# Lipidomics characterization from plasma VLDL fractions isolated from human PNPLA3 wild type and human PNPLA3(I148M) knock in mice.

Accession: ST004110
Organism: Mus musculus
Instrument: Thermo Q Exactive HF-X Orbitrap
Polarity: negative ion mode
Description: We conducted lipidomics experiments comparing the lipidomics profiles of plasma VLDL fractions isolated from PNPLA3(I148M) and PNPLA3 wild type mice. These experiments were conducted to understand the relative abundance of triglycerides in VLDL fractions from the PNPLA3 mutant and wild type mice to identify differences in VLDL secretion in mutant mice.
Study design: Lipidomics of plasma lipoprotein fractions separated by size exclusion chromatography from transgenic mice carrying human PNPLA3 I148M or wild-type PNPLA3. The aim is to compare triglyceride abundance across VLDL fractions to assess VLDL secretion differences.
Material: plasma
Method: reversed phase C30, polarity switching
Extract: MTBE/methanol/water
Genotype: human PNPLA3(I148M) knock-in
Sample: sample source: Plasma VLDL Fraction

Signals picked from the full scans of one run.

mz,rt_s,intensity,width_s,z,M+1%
446.906,126,8.2e4,39,-,-
514.894,126,5.9e4,23,-,-
230.042,126,4.5e4,10,-,-
247.105,127,6.6e4,31,-,-
239.903,127,5.5e4,5,-,-
514.921,128,6.1e4,37,-,-
253.082,128,5.3e4,12,-,-
226.800,129,4.9e4,6,-,-
256.955,133,1.4e5,69,-,-
229.050,134,5.4e4,12,-,-
249.006,135,2.0e5,26,-,-
248.937,135,9.1e4,9,-,-
297.985,135,5.9e4,13,-,-
244.055,135,4.2e4,14,-,-
392.820,135,7.7e4,90,-,-
236.929,135,7.7e4,7,-,-
224.895,135,4.6e4,16,-,-
239.067,135,4.3e4,16,-,-
346.997,136,5.5e4,24,-,-
239.903,136,5.4e4,10,-,-
212.979,136,4.9e4,19,-,-
335.892,136,4.6e4,8,-,-
230.956,137,8.6e4,75,-,-
844.948,139,7.5e4,14,-,-
542.854,140,4.6e4,22,-,-
272.899,141,7.0e4,106,-,-
249.964,141,6.9e4,10,-,-
426.886,142,5.8e4,8,-,-
456.898,142,5.5e4,11,-,-
243.060,142,4.2e4,8,-,-
353.955,143,5.4e4,10,-,-
610.843,143,4.8e4,18,-,-
297.153,143,4.3e4,12,-,-
452.923,145,4.8e4,25,-,-
460.892,145,4.3e4,9,-,-
494.853,146,6.6e4,15,-,-
506.872,146,4.3e4,10,-,-
248.943,147,1.9e5,47,-,-
540.923,147,6.2e4,20,-,-
249.964,147,4.4e4,7,-,-
582.909,148,5.4e4,16,-,-
262.990,150,5.0e4,23,-,-
346.885,151,5.6e4,19,-,-
236.929,152,1.0e5,6,-,-
224.909,152,9.5e4,19,-,-
371.876,152,7.5e4,105,-,-
452.923,152,4.6e4,5,-,-
348.858,153,1.6e5,5,-,-
225.908,153,1.1e5,15,-,-
349.873,153,5.7e4,21,-,-
590.898,153,5.7e4,14,-,-
485.140,153,8.3e4,7,-,-
239.903,153,5.8e4,7,-,-
227.906,153,5.3e4,45,-,-
426.886,153,4.3e4,12,-,-
247.795,154,5.3e4,30,-,-
534.931,154,5.2e4,9,-,-
514.921,156,5.8e4,9,-,-
235.919,157,5.7e4,44,-,-
224.803,159,6.3e4,22,-,-
331.973,159,6.1e4,8,-,-
334.027,159,4.2e4,9,-,-
238.008,161,1.4e5,156,-,-
249.120,161,6.7e4,18,-,-
486.952,161,5.2e4,40,-,-
371.119,161,4.3e4,9,-,-
472.911,161,4.2e4,6,-,-
229.051,162,5.9e4,9,-,-
480.960,162,4.3e4,11,-,-
236.929,162,8.7e4,11,-,-
316.961,162,5.5e4,7,-,-
250.160,163,5.4e4,34,-,-
249.002,164,1.9e5,4,-,-
356.888,164,6.8e4,42,-,-
229.008,164,6.7e4,101,-,-
492.856,164,5.9e4,15,-,-
357.905,165,7.0e4,92,-,-
253.082,165,4.5e4,14,-,-
248.949,166,2.0e5,19,-,-
652.829,167,4.8e4,10,-,-
249.964,168,5.6e4,9,-,-
242.177,168,4.2e4,5,-,-
548.883,169,5.3e4,10,-,-
301.527,169,5.0e4,21,-,-
508.894,169,4.7e4,56,-,-
224.908,170,1.0e5,67,-,-
348.883,170,5.7e4,47,-,-
212.965,170,5.4e4,30,-,-
556.871,170,5.2e4,10,-,-
250.981,171,7.4e4,114,-,-
522.910,172,6.0e4,25,-,-
542.854,172,5.4e4,19,-,-
316.961,173,4.3e4,7,-,-
346.997,174,7.4e4,64,-,-
393.943,174,5.8e4,29,-,-
243.060,174,4.3e4,10,-,-
371.119,175,5.1e4,17,-,-
480.961,175,4.9e4,6,-,-
335.892,176,6.0e4,5,-,-
244.056,177,5.3e4,7,-,-
272.899,177,5.0e4,13,-,-
224.913,178,8.4e4,7,-,-
242.177,178,5.4e4,4,-,-
230.956,179,9.7e4,59,-,-
222.898,179,6.0e4,15,-,-
378.933,179,1.1e5,128,-,-
556.871,179,5.5e4,11,-,-
339.200,180,1.3e5,24,-,-
640.810,180,6.4e4,50,-,-
250.160,180,5.5e4,42,-,-
534.867,180,4.3e4,13,-,-
249.002,181,2.1e5,10,-,-
348.858,181,1.6e5,25,-,-
316.961,181,5.2e4,13,-,-
200.919,181,4.3e4,10,-,-
552.942,182,7.3e4,59,-,-
262.990,182,6.8e4,44,-,-
294.954,182,6.4e4,13,-,-
219.098,183,8.4e4,203,-,-
540.924,183,6.2e4,44,-,-
548.948,183,5.0e4,8,-,-
236.929,184,1.0e5,14,-,-
249.117,186,6.4e4,15,-,-
490.859,186,6.2e4,8,-,-
486.952,186,5.7e4,18,-,-
253.082,186,5.1e4,8,-,-
505.903,186,4.5e4,15,-,-
239.903,186,4.4e4,17,-,-
584.840,187,5.4e4,14,-,-
522.911,187,4.8e4,10,-,-
249.007,188,1.7e5,8,-,-
452.923,189,4.5e4,11,-,-
248.949,190,1.9e5,6,-,-
548.883,190,4.6e4,8,-,-
316.096,191,7.5e4,5,-,-
349.873,191,6.7e4,36,-,-
616.870,191,6.3e4,28,-,-
494.853,191,4.6e4,4,-,-
227.028,192,7.8e4,76,-,-
356.888,192,5.7e4,21,-,-
249.214,193,6.5e4,10,-,-
248.830,194,7.3e4,22,-,-
472.911,195,4.8e4,28,-,-
272.051,195,4.6e4,18,-,-
572.822,196,4.2e4,12,-,-
334.026,197,5.2e4,6,-,-
369.878,198,1.2e5,152,-,-
590.898,198,6.7e4,19,-,-
353.955,198,4.3e4,6,-,-
249.964,199,6.5e4,15,-,-
249.116,199,6.0e4,8,-,-
514.894,199,5.7e4,56,-,-
573.891,199,4.5e4,6,-,-
522.911,199,4.5e4,8,-,-
372.128,199,4.5e4,7,-,-
544.847,199,4.2e4,10,-,-
248.942,200,2.1e5,15,-,-
641.378,200,8.3e4,9,-,-
316.096,201,6.3e4,13,-,-
571.894,201,4.2e4,11,-,-
513.369,202,1.3e5,10,-,-
542.854,202,6.6e4,53,-,-
249.120,202,6.2e4,6,-,-
480.961,202,5.7e4,23,-,-
235.919,202,5.7e4,20,-,-
460.892,202,5.6e4,50,-,-
249.214,202,5.2e4,6,-,-
249.008,203,1.9e5,5,-,-
239.903,203,4.6e4,13,-,-
200.919,203,4.3e4,8,-,-
490.859,204,6.1e4,15,-,-
658.819,205,5.9e4,38,-,-
586.838,206,5.7e4,23,-,-
607.852,207,4.6e4,10,-,-
253.082,207,4.3e4,17,-,-
602.854,207,5.8e4,17,-,-
251.092,207,5.5e4,13,-,-
494.872,208,5.4e4,10,-,-
600.919,208,5.1e4,7,-,-
335.892,208,4.8e4,8,-,-
279.010,209,4.2e4,7,-,-
248.730,210,7.4e4,22,-,-
452.923,210,6.0e4,30,-,-
588.836,210,5.8e4,22,-,-
484.332,211,6.1e4,10,-,-
212.911,212,4.2e4,15,-,-
304.914,213,7.8e4,22,-,-
224.911,213,7.8e4,15,-,-
534.931,213,6.1e4,22,-,-
247.795,213,5.8e4,41,-,-
212.965,213,5.1e4,32,-,-
262.990,213,4.9e4,7,-,-
248.933,213,4.7e4,8,-,-
249.120,214,6.2e4,5,-,-
248.949,215,1.6e5,15,-,-
472.911,215,5.6e4,14,-,-
393.943,215,5.6e4,9,-,-
243.060,216,5.6e4,21,-,-
244.055,216,5.5e4,46,-,-
728.437,218,8.9e4,11,-,-
